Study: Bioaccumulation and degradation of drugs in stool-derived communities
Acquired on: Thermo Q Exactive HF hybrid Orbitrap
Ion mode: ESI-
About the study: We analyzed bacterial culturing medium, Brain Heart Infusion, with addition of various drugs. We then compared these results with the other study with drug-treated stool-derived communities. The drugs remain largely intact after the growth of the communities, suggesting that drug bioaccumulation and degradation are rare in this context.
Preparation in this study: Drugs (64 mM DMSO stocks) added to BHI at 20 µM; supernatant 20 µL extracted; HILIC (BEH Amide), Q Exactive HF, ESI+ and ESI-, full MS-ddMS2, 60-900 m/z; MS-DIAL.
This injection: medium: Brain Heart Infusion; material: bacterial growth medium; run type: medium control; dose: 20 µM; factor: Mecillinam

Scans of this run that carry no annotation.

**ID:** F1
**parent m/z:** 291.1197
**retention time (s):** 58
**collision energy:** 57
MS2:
53.0404; I=34.96 | 73.0287; I=38.38 | 79.9568; I=60.11 | 104.9387; I=38.72 | 116.9949; I=50.39 | 117.0186; I=100.00 | 179.0690; I=34.59 | 186.9995; I=43.82 |
268.9378; I=36.89

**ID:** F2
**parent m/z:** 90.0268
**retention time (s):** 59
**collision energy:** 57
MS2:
60.5571; I=3.73 | 74.1233; I=4.21 | 83.2096; I=3.71 | 90.0269; I=100.00

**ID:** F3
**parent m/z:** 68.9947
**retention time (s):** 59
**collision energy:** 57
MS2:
66.6062; I=4.45 | 68.9947; I=100.00

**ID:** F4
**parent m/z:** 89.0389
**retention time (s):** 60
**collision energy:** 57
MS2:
71.0128; I=100.00 | 79.6856; I=57.20 | 83.0188; I=50.92

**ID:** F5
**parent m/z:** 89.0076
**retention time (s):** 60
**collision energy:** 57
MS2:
71.0129; I=87.31 | 77.7794; I=88.58 | 87.0079; I=100.00

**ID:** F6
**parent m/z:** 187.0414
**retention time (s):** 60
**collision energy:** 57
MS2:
71.0126; I=3.51 | 115.0200; I=66.31 | 162.0942; I=2.48 | 187.0414; I=100.00

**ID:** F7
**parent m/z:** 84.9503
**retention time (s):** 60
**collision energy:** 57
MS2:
64.1981; I=1.53 | 64.7682; I=1.26 | 68.9553; I=11.42 | 84.9503; I=100.00

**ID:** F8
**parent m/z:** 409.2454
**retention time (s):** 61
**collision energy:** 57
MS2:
68.6102; I=21.15 | 104.1918; I=24.23 | 154.7192; I=26.12 | 195.6030; I=20.41 | 195.6231; I=21.85 | 210.6012; I=26.83 | 213.1232; I=33.52 | 239.6351; I=22.02 |
362.0105; I=23.60 | 409.2435; I=100.00

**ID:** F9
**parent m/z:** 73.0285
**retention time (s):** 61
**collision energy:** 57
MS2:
61.7888; I=1.36 | 73.0286; I=100.00

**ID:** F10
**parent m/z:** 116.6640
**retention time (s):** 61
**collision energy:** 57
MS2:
73.0287; I=100.00 | 78.1085; I=47.22 | 100.9924; I=52.73

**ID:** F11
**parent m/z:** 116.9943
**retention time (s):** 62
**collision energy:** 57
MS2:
52.6855; I=1.28 | 71.6853; I=1.74 | 73.0286; I=100.00 | 99.0079; I=11.27 | 109.2771; I=1.45

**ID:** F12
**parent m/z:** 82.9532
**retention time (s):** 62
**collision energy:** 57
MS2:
66.9583; I=12.11 | 82.9532; I=100.00

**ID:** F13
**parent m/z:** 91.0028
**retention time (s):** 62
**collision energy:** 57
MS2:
69.4507; I=99.27 | 74.6929; I=77.97 | 77.2141; I=82.81 | 77.9784; I=95.82 | 82.4089; I=93.96 | 86.7617; I=100.00

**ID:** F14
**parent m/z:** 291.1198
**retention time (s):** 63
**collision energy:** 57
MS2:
79.9563; I=100.00 | 116.9955; I=73.68 | 139.9676; I=52.78 | 164.8535; I=52.44 | 186.9975; I=76.51 | 191.0488; I=54.39

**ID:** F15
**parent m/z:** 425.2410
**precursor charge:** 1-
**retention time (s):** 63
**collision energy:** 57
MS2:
130.9075; I=14.97 | 145.0632; I=16.63 | 213.1246; I=21.53 | 420.4667; I=17.13 | 425.2412; I=100.00

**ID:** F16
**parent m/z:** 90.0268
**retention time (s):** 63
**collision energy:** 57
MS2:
61.5889; I=7.97 | 84.2991; I=7.70 | 90.0268; I=100.00

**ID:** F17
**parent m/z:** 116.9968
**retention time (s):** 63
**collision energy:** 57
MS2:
62.1057; I=1.33 | 73.0286; I=100.00 | 88.7944; I=1.19 | 99.0078; I=9.22

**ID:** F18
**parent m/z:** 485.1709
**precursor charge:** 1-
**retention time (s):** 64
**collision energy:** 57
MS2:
59.0551; I=70.51 | 151.9762; I=79.44 | 164.0951; I=83.98 | 197.2491; I=78.12 | 198.0380; I=82.42 | 259.0764; I=100.00

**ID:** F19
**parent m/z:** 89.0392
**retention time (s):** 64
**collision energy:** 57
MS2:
50.6991; I=46.03 | 69.7612; I=45.92 | 71.0126; I=98.78 | 77.6282; I=43.70 | 87.0077; I=100.00

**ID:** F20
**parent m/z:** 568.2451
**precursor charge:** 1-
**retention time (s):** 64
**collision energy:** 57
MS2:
57.4836; I=95.26 | 59.6290; I=76.90 | 81.0712; I=85.60 | 93.5911; I=81.45 | 104.9371; I=86.91 | 142.7346; I=100.00 | 167.8753; I=97.51

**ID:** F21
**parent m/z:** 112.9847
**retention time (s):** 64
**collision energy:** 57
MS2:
68.9948; I=100.00 | 112.9848; I=4.00

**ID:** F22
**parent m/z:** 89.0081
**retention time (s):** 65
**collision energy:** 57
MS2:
57.9864; I=52.59 | 67.2165; I=60.71 | 87.0078; I=100.00

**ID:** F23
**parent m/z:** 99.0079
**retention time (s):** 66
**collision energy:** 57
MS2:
97.9303; I=52.88 | 98.9480; I=56.74 | 98.9548; I=100.00 | 99.0077; I=93.99

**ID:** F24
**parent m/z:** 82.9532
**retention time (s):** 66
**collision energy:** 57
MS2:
66.9583; I=10.77 | 82.9532; I=100.00

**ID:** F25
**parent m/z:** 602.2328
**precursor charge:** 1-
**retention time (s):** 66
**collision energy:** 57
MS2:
54.8987; I=82.96 | 87.0674; I=83.64 | 162.0004; I=78.17 | 260.2841; I=89.36 | 342.1436; I=93.90 | 438.0639; I=100.00

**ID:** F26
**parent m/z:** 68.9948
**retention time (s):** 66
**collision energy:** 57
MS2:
51.5586; I=4.05 | 55.9173; I=4.20 | 57.2987; I=4.36 | 68.9948; I=100.00

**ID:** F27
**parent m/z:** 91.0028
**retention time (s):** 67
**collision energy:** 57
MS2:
57.2915; I=98.78 | 59.6052; I=99.67 | 77.1473; I=100.00 | 84.3241; I=96.23

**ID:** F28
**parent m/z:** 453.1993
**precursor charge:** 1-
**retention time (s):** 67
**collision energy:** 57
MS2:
52.7908; I=52.69 | 76.4404; I=55.03 | 97.3488; I=56.64 | 100.8379; I=57.62 | 115.2676; I=61.87 | 227.1026; I=100.00 | 245.5502; I=56.30 | 348.1541; I=60.45

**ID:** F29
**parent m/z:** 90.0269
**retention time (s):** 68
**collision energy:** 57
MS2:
54.2777; I=15.84 | 54.7661; I=17.74 | 90.0268; I=100.00

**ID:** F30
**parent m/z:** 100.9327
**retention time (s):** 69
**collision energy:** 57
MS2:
71.8783; I=33.51 | 100.9327; I=100.00
